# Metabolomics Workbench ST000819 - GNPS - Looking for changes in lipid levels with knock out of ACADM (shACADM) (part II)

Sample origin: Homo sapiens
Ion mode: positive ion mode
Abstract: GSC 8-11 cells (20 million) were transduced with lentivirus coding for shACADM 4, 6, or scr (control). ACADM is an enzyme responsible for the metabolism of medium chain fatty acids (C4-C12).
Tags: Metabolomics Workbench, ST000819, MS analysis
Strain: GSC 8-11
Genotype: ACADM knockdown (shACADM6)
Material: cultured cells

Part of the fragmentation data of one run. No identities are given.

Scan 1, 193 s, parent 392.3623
59.0642|13
149.0234|83
150.0261|43
167.0334|9
168.0323|6
204.1925|28
205.2013|10
206.2089|5
233.1958|7
234.2034|100
250.1996|23
280.1607|7
346.3310|5
351.3051|7

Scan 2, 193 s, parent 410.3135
81.0208|9
221.1744|41
222.1768|42
223.1808|27
249.1679|6
250.1750|30
251.1797|40
252.1841|40
266.1743|6
267.1751|15
268.1772|13
322.3133|6
364.3049|28
410.3135|100

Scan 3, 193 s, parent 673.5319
244.1900|10
271.1630|6
286.2307|9
288.1404|13
329.2427|63
367.2747|16
613.4699|10
656.5341|3
673.5284|100

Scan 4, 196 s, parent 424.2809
96.9937|3
222.1275|6
237.1473|61
239.1491|5
266.1520|14
310.1382|3
323.2248|5
407.3360|4
424.2805|100

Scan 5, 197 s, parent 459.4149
74.0984|67
459.4138|100

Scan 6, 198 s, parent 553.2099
351.0377|10
441.0831|14
497.1471|43
553.2078|100

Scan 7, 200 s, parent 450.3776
59.0636|53
166.0676|8
267.2667|4
341.3047|37
415.3425|100
433.3490|22

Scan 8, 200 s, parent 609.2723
351.0391|87
407.1020|43
497.1529|9
553.2102|28
609.2726|100

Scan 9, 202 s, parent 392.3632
59.0631|9
149.0228|100
150.0257|52
167.0337|13
168.0363|7
280.1607|9
392.3630|7

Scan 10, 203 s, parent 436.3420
71.0883|3
149.0226|42
167.0336|6
261.1479|3
279.1552|8
391.2827|51
401.3336|8
419.3245|3
419.3728|3
436.3395|100

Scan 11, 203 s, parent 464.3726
74.0976|44
423.3213|100
429.3676|5
446.3698|8
464.3749|81

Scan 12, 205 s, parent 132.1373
58.0688|11
72.0834|4
86.0983|83
90.0940|4
100.1126|4
114.1287|5
115.1363|4
132.1385|100

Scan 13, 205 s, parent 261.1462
88.1174|17
97.1020|13
98.9749|100
99.9810|33
140.0026|36
141.0074|14
158.9960|41
159.0340|45
159.9981|23
160.0338|14
200.0206|13
201.0520|21
202.1241|24
244.1981|20

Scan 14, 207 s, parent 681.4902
133.0851|2
291.1906|14
608.3852|9
664.4556|52
672.9734|7
681.4949|100

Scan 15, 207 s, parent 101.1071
55.0639|3
56.0596|7
59.0639|65
60.0456|6
101.1088|100

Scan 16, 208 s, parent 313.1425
59.0614|4
91.0559|77
121.0275|6
142.1338|6
149.0230|100
205.0842|45
239.0659|7
271.9292|4
277.2118|7
278.2294|15
296.1964|18
296.2271|20
313.1429|97

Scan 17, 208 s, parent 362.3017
95.0920|4
151.1501|3
154.9320|3
241.9861|7
279.1484|11
320.1136|3
327.1791|6
327.2104|6
327.2470|26
327.2929|19
332.2931|53
345.2935|29
345.3201|4
362.3038|100

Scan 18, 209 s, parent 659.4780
89.0574|2
133.0868|2
161.1193|3
177.1093|3
253.2881|1
310.3210|5
350.2743|5
350.3245|2
350.3404|8
413.2547|7
623.3171|3
659.4820|100

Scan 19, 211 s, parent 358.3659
229.0393|6
256.9669|9
316.3168|4
317.3219|27
323.3089|6
341.0924|100
341.1849|5
358.3672|72

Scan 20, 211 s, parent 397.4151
88.0770|6
88.1138|100
397.4153|30

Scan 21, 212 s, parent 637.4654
133.0853|4
250.9973|5
294.2908|4
310.3062|25
311.3134|15
327.0032|6
327.0713|19
328.0802|29
496.3991|9
517.3173|7
620.4238|6
620.6152|20
628.9520|10
637.4650|100

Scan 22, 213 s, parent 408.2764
149.0230|100
167.0331|17
279.1566|13
346.2406|6
348.2556|42
391.2833|72
408.2777|70

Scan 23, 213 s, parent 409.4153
57.0722|5
71.0877|5
83.0854|5
100.1125|75
149.0231|100
150.0263|48
167.0333|15
168.0361|9
279.1552|6
280.1634|12
347.2346|4
349.2596|34
392.2865|94
409.4153|49

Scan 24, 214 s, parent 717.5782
149.0226|18
167.0334|7
279.1579|10
310.3129|4
348.2535|5
391.2830|100
408.2753|39
700.5880|17
717.5814|29

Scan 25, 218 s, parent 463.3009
104.9931|9
329.2398|7
381.2961|100
403.2803|24
463.2991|46

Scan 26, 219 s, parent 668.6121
184.0701|5
275.2721|9
293.2865|7
310.3101|100
341.3074|5

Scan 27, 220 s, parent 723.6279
365.3227|100
414.2744|5
723.6299|42

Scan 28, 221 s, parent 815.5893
323.2249|9
397.2563|4
415.2768|4
457.2816|59
663.5205|9
681.5239|3
755.5665|26
815.5862|100

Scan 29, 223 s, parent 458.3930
59.0642|31
88.1131|34
132.1405|9
213.1853|25
324.2262|100
398.2259|8
398.2552|16
398.2911|29
398.3098|12
414.2608|8
441.2709|8
441.3361|25
441.3724|12
458.3999|97

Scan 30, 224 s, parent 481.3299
88.1119|8
146.1522|8
167.0709|8
169.0262|10
327.2890|100
413.2659|7
420.9725|7
421.2730|16
428.3552|8
437.2613|4
446.3672|42
463.3136|15

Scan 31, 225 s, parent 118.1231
58.0681|18
59.0779|5
72.0829|18
74.0626|7
86.0976|100
86.1198|5
100.1154|5
101.1200|9
118.1237|88

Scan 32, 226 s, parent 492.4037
101.1089|5
102.1281|100
251.0440|9
307.1108|15
358.3054|12
363.1712|46
374.2791|5
419.2336|25
434.2977|7
475.2993|60
492.4015|78

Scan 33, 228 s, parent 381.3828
102.1318|1
139.1130|1
149.1339|1
157.1011|1
195.1204|3
196.1212|3
252.0545|1
261.0265|1
319.3042|3
336.3178|1
336.3293|6
339.9705|2
364.3015|5
381.3835|100

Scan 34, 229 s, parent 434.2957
370.2400|7
372.2579|11
374.2740|85
399.2619|6
399.3000|4
434.2940|100

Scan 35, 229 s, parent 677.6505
341.0884|7
341.3298|5
342.3341|100
677.6534|17

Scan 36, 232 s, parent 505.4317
59.0636|15
115.0964|11
149.0210|11
165.0892|100
196.1702|14
213.1973|9
350.3007|11
373.3032|16
422.1942|7
429.3680|44
447.3820|99
470.3441|39
487.3658|23
488.3820|23

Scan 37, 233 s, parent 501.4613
59.0631|11
88.0766|7
88.1133|76
111.0905|14
256.2298|4
413.2704|12
441.2665|4
441.2854|5
441.3193|12
441.3391|12
483.3326|9
484.3276|4
501.4639|100

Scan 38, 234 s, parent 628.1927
207.0310|4
223.0634|21
266.9992|14
281.0506|15
297.0836|7
341.0180|14
355.0683|85
371.1006|100
429.0881|13
445.1191|24
593.1568|7
611.1624|5
628.1937|75

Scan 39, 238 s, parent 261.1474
98.9755|100
99.9793|22
140.0007|26
141.0040|24
158.9908|8
158.9990|19
159.0319|21
159.9966|24
160.0360|32
201.0267|23
201.0621|18
220.0982|10
244.1173|10
244.1460|13

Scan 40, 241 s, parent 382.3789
59.0639|100
88.1138|5
324.3252|5
382.3794|66

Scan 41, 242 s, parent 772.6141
184.0735|10
413.2588|1
414.2751|1
449.3347|2
631.5682|1
737.5468|2
754.5328|25
754.6191|1
755.5752|8
772.6077|100

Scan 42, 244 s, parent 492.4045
102.1287|100
251.0463|10
307.1106|11
363.1707|31
391.2781|6
419.2312|22
475.2940|47
492.4008|69

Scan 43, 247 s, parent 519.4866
59.0620|10
129.1026|7
132.1334|2
149.0206|2
210.1846|40
227.2143|14
393.3022|3
413.2682|5
475.3443|6
484.3626|6
501.3704|2
502.4274|2
502.4597|5
519.4865|100

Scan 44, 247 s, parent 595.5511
59.0642|7
182.1647|3
210.1850|8
227.2085|2
227.2211|3
286.2494|8
393.3008|2
410.2664|4
435.3521|2
437.3841|2
453.3479|2
519.4706|3
519.4976|4
595.5479|100

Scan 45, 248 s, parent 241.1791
54.9890|4
98.9763|100
128.0897|5
140.0022|37
140.0340|8
158.9939|26
159.0246|14
180.9792|60
181.0277|9
181.1016|6
200.0257|12
200.0583|22
224.0910|4
241.1788|6

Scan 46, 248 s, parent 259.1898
59.0652|12
98.9762|65
157.0993|9
158.0114|100
180.9761|10
200.0870|13
200.1315|16
218.0376|11
224.0741|18
224.1717|10
242.1426|28
242.1719|11
242.1851|19
259.1929|27

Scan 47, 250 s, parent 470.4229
59.0623|54
88.1075|12
100.1119|100
133.0875|5
351.2514|21
410.3785|12
412.4211|8
453.3132|35
453.3668|42

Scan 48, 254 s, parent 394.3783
59.0632|71
149.0197|10
150.0233|5
151.0268|13
152.0289|5
195.1233|11
359.2928|3
377.2311|3
377.2694|3
377.2913|4
377.3184|9
377.3409|4
394.3785|100

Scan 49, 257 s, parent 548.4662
88.1133|37
360.3247|2
458.2912|10
518.3094|2
548.4640|100

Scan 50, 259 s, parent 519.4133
59.0655|21
129.1005|4
129.1341|1
207.0291|2
360.3252|3
361.3207|19
390.3355|1
391.2646|3
459.2785|8
519.4150|100

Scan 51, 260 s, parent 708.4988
184.0723|18
285.1741|2
350.3472|2
351.3431|2
397.2910|21
549.4745|2
561.3130|2
593.5177|3
616.2773|2
646.3007|2
650.4487|2
650.4771|11
691.4980|3
708.4991|100

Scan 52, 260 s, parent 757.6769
360.3227|23
390.3336|100
757.6774|16

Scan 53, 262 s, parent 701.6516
184.0705|36
360.3203|36
361.3286|9
362.3243|14
382.2274|7
390.3315|100
400.2388|7
496.4052|6
512.4085|5
628.2693|9
666.5121|11
701.6439|7

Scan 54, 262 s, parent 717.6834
184.0689|28
350.3429|52
380.3008|13
380.3517|8
687.6871|81
717.6751|100

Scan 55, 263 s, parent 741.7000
337.2743|34
338.3407|60
344.3430|40
351.3529|61
367.0161|74
368.3465|45
374.3521|81
386.3386|55
403.3159|28
404.3014|47
404.3466|89
413.2644|38
682.7031|49
724.5262|100

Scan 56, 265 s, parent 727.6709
360.3249|77
390.3378|100
586.4601|5
710.5593|5

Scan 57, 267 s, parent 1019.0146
343.3466|4
344.3488|100
681.6819|90
1019.0142|20

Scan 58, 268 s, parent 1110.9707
436.3089|69
773.6424|100
1110.9757|60

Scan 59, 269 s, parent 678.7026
304.3077|6
305.3109|4
322.3182|12
323.3215|11
338.3419|38
339.3451|100
340.3485|100
341.3516|37

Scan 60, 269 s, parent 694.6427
338.3423|25
339.3447|46
340.3488|21
357.3167|29
525.9821|38
579.5338|100
677.6807|67
694.6481|54

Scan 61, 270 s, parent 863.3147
357.3146|30
525.9800|76
526.4827|5
694.6471|100
695.1360|4
863.3168|87

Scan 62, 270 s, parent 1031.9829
357.3173|14
525.9830|58
579.5303|13
694.6521|100
695.1533|8
863.3139|83
863.8435|5
927.7382|5
970.3197|5
1014.8553|14
1031.9801|36

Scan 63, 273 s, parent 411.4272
74.0983|100
88.1124|5
338.3397|10
394.2969|6
411.4304|67

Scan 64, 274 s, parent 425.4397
88.0768|8
88.1134|100

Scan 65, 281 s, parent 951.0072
204.0845|8
274.0906|14
292.1005|11
366.1373|49
502.5028|5
520.5109|31
569.2202|11
657.2337|100
682.5546|8
731.2715|10
844.6103|47
862.6192|64
942.4933|60
951.0059|24

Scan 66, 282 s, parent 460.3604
88.1151|3
95.0840|4
149.1271|3
159.0629|27
383.3159|62
425.3656|3
425.3889|3
443.2554|3
443.3074|6
443.3335|3
443.4189|3
460.3579|100

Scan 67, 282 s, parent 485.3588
59.0646|1
256.2583|2
271.2759|1
271.2910|1
423.9811|2
425.0353|1
425.3337|14
425.3670|1
444.3139|1
467.3531|2
468.3510|1
485.3549|100

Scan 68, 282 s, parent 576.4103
88.1140|67
165.0914|63
275.1215|26
367.3289|11
377.1919|11
429.3593|13
429.3754|77
430.3805|100
431.3882|27
517.3113|12
517.3370|12
541.3970|21
541.4281|33
559.3801|56

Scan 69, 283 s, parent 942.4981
274.0925|23
366.1416|66
588.1844|29
657.2310|72
665.5107|30
774.3893|33
806.4156|33
845.6075|27
862.6140|62
880.4358|100
882.4207|70
882.4730|88
911.3439|35
924.5793|83

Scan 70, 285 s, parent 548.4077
101.1086|1
102.1294|7
376.3946|10
394.4049|7
429.3864|1
447.3842|15
448.3894|1
449.3888|2
474.3724|2
530.3937|6
548.4009|100

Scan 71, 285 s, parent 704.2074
184.0732|11
281.0518|7
341.0189|6
355.0701|13
357.0703|20
371.0965|10
372.1073|8
373.0990|20
429.0929|7
430.0883|7
431.0900|19
446.1198|7
447.1153|18
704.2070|100

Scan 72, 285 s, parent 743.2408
59.0634|9
120.9729|2
262.1721|2
390.2794|3
496.3311|1
560.4243|2
560.4810|1
684.4207|5
711.8741|1
712.3750|1
743.2345|100

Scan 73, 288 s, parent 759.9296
138.0544|16
204.0859|25
264.2678|32
274.0909|89
292.1012|70
366.1371|56
454.1533|26
502.4929|18
520.5056|86
538.5162|14
614.3792|34
657.2314|46
682.5530|25
759.9248|100

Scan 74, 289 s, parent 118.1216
58.0686|21
72.0839|15
74.0625|5
86.0984|90
101.1207|12
118.1247|100

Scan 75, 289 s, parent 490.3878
59.0652|3
83.0881|4
88.1151|2
100.1132|39
149.0180|2
165.0923|7
207.1013|8
297.2521|3
431.3888|2
473.3962|17
490.3899|100

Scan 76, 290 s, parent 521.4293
59.0643|27
60.0674|2
74.0967|4
81.0742|2
102.1323|7
103.0891|2
210.1856|3
264.2737|3
265.2616|8
420.2431|5
445.3644|4
462.4327|5
504.2823|5
521.4311|100

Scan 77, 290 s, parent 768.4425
204.0857|31
264.2683|22
274.0922|83
292.1025|53
366.1410|59
454.1536|19
502.4978|12
520.5091|82
538.5133|11
614.3791|20
657.2317|38
700.5588|13
759.9334|100
768.4525|21

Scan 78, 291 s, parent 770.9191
184.0736|17
264.2673|17
314.0841|9
419.3322|9
520.5106|11
522.5141|6
538.5167|7
616.3666|8
712.2122|17
730.2347|10
761.8501|5
761.9167|93
762.4268|15
770.9185|100

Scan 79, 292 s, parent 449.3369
59.0635|52
449.3365|100

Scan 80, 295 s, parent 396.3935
59.0634|82
118.1221|6
350.3408|100
379.2522|4
379.2824|4
379.3593|4
396.3944|85

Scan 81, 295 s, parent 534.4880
88.1136|42
447.3800|17
472.2962|2
534.4847|100

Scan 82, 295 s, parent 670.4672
105.0698|5
119.0829|1
385.2944|6
397.2638|2
467.3571|1
481.3819|1
505.3442|3
519.3555|3
607.4008|2
625.4017|16
653.4135|2
653.4614|1
653.5156|2
670.4625|100

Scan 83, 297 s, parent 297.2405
149.0252|15
150.0299|13
195.1398|15
196.1051|19
206.0911|15
210.1658|23
214.1528|45
261.1457|17
261.2290|13
279.1282|18
279.2260|74
280.1690|18
281.0428|27
297.2387|100

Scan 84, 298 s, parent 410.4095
59.0635|67
88.1149|9
132.1396|25
149.0209|44
150.0271|45
151.0312|19
168.0384|11
169.0341|9
322.3085|12
350.3400|14
393.2888|75
393.3407|13
393.3656|14
410.4082|100

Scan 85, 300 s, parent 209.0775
55.0602|2
59.0614|1
59.0681|2
67.9283|3
125.0798|9
149.0195|7
151.1182|3
167.0903|2
167.1162|22
209.0783|100

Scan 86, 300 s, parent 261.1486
88.1124|17
98.9771|100
99.9783|20
140.0025|29
141.0069|51
142.0844|14
158.9942|34
159.0328|62
160.0327|25
200.0173|13
201.0226|13
201.0627|13
243.1743|19
244.1137|28

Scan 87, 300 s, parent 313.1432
91.0556|78
149.0229|100
205.0852|29
271.1680|4
296.1826|12
296.2161|4
296.2286|8
296.2600|5
313.1394|42

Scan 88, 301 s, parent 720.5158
184.0734|15
468.3095|6
496.3397|3
662.5062|34
720.5163|100

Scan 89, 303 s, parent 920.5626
577.5178|100
643.5219|8
903.5345|63
920.5693|15

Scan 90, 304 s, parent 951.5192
349.0084|10
366.1377|12
512.1936|9
520.4987|7
658.2560|11
674.5266|10
700.4869|3
701.4710|3
862.6062|5
869.9869|4
889.4687|3
891.4777|3
943.0128|8
951.5278|100

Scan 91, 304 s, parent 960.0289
204.0855|26
366.1394|84
512.1975|68
520.5104|36
658.2621|53
682.5708|22
844.6215|80
862.6183|100
869.9672|27
877.3251|37
928.9177|37
943.0002|97
951.5179|92
960.0238|24
